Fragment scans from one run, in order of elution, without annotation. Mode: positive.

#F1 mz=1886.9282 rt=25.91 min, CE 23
1117.019/83
1097.612/93
1031.434/78
794.719/100
771.805/82
363.204/80
346.979/68
274.175/81
245.493/97
172.625/91
161.469/78

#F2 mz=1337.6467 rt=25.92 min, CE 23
738.253/98
476.197/89
446.799/100
174.963/86

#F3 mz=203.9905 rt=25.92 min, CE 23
203.990/100
175.995/26
113.863/18
110.101/17
95.955/19

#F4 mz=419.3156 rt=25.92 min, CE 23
389.114/65
264.027/59
251.015/57
88.978/100

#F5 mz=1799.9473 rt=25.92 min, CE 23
1778.036/88
1310.233/98
772.863/100
563.830/96
422.284/85
408.638/83
379.273/82
371.710/79
343.617/78
328.094/80
292.500/85

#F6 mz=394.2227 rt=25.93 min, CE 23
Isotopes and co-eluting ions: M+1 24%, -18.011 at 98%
307.961/92
302.853/84
272.074/85
214.008/81
159.907/100

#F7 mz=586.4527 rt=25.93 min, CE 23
516.422/83
341.732/100
150.895/80
142.138/82
129.978/77

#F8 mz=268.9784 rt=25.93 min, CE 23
235.643/93
191.543/100
117.582/89
89.727/88
84.647/92
63.907/88
61.673/79
54.177/95
50.016/92

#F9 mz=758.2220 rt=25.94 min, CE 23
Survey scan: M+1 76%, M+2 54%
758.213/5
744.313/4
503.108/51
429.089/74
415.037/56
405.331/5
377.727/5
359.029/37
355.432/4
355.070/43
341.018/7
299.062/100
295.103/10
291.694/5
281.051/30
255.100/4
239.095/26
225.044/10
221.085/18
182.896/4
167.056/8
149.044/4
90.995/4

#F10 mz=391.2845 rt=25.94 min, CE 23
350.104/90
269.965/100
145.005/100

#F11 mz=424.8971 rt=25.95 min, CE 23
81.924/100

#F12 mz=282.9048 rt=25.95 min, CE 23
176.693/76
159.105/100
113.908/66
97.820/86
86.500/65
73.745/76
69.339/81

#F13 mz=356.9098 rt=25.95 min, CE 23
287.007/100
243.015/52
197.032/50
109.097/55
73.047/75
50.934/49
50.919/48

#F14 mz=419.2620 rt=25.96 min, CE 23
374.355/88
350.891/100
186.017/80
181.154/83
63.886/79

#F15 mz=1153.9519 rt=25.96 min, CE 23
1038.878/100
1029.748/91
994.756/91
831.895/99
726.787/99
683.299/88
647.691/97
581.057/85
273.333/87
166.986/74
160.196/84
151.018/85
146.989/78

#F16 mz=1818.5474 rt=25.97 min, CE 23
1568.687/88
1356.011/91
697.032/80
533.657/100
497.206/83
237.289/68
172.239/79
163.329/74
160.360/74
152.840/73

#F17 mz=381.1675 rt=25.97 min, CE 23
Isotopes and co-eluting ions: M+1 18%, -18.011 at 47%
381.167/100
292.088/7
178.844/6
118.021/8
79.010/6
65.935/7
51.076/6

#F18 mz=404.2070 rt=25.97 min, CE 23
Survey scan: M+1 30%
391.994/98
116.384/100
79.197/83
71.760/82
67.349/86
55.963/90
55.510/97

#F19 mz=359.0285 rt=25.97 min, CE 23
208.179/98
87.987/100
84.877/94
52.995/91

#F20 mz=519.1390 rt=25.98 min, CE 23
509.001/96
490.904/89
471.287/93
275.871/100
138.865/86
77.062/88
72.081/88

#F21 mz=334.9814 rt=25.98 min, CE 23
210.149/72
205.024/100
171.180/59
144.891/61
127.006/66
104.878/60
103.070/59
59.087/61

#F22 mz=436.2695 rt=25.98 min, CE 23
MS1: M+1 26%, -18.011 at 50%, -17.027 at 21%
337.144/100
293.842/94
192.703/99
134.171/78
98.396/84
68.684/85
62.859/93
51.201/93

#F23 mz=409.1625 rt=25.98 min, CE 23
409.163/100
213.121/24
209.116/22
140.889/24
124.137/22

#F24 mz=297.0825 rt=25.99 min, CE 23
267.101/92
238.016/95
192.168/88
170.992/83
167.019/94
73.973/100
53.050/82

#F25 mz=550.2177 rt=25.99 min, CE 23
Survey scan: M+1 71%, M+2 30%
460.968/92
446.449/84
420.960/91
228.849/95
134.875/92
80.877/100

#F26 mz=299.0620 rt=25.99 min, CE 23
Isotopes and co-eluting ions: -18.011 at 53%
152.723/95
143.573/91
134.209/85
116.746/100
110.162/81
95.300/96
67.996/97
53.758/88
50.221/99

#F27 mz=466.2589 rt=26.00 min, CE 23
457.014/87
343.736/87
242.755/100
149.954/84
50.074/79

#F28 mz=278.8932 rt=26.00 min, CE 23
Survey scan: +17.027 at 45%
263.234/92
220.167/80
211.988/85
208.209/95
164.034/82
156.841/96
149.183/90
102.881/99
87.947/100
80.011/90
67.908/94

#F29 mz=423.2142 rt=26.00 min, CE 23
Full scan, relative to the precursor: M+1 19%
423.214/100
318.357/10
128.141/8
112.954/9

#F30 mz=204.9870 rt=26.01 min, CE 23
204.987/100
88.978/11
59.089/10

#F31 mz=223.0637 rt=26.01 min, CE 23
223.063/100
92.986/18
82.887/20
78.973/17
70.017/17
50.995/16

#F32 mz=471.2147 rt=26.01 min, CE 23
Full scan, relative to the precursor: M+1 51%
471.215/100
124.887/19
96.049/21
79.969/21

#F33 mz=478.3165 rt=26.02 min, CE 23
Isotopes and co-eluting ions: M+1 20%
399.488/100
315.264/81
218.213/84
197.154/86
129.125/84
88.978/81

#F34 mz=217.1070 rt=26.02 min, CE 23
217.107/100
210.054/22
135.957/17
107.960/16
64.023/18

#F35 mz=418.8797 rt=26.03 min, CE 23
342.926/89
260.895/95
173.363/85
166.835/85
138.767/86
135.671/92
129.490/97
110.686/86
92.423/94
70.178/95
68.612/100
63.326/84
58.816/80
58.400/85

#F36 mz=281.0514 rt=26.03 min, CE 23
281.052/100
169.127/40
141.966/46
92.983/39
76.067/35
72.000/36

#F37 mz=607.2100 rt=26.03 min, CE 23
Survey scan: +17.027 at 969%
252.720/62
237.970/72
202.066/100
67.040/58

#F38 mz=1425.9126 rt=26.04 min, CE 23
367.077/92
148.341/100

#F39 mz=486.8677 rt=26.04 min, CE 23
262.438/77
261.924/92
259.400/84
168.528/86
87.277/100
59.598/81

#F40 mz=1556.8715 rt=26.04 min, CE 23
1034.639/84
896.147/100
786.762/82
728.417/82
714.960/83
615.920/83
451.120/95
449.287/77
388.634/83
364.800/84
340.029/88
175.824/78

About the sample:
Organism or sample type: Homo sapiens
MS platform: Thermo Orbitrap Exploris 240
Strain: HFF-hTERT fibroblasts
Material: cultured fibroblast cells
Treatment: mock infection
Time: 24 hours post infection
Sample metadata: chromatography: Reversed phase; Phenomenex Kinetex C18 (100 x 2.1mm,2.6um); sample source: Primary human fibroblast cells (HFF)
Data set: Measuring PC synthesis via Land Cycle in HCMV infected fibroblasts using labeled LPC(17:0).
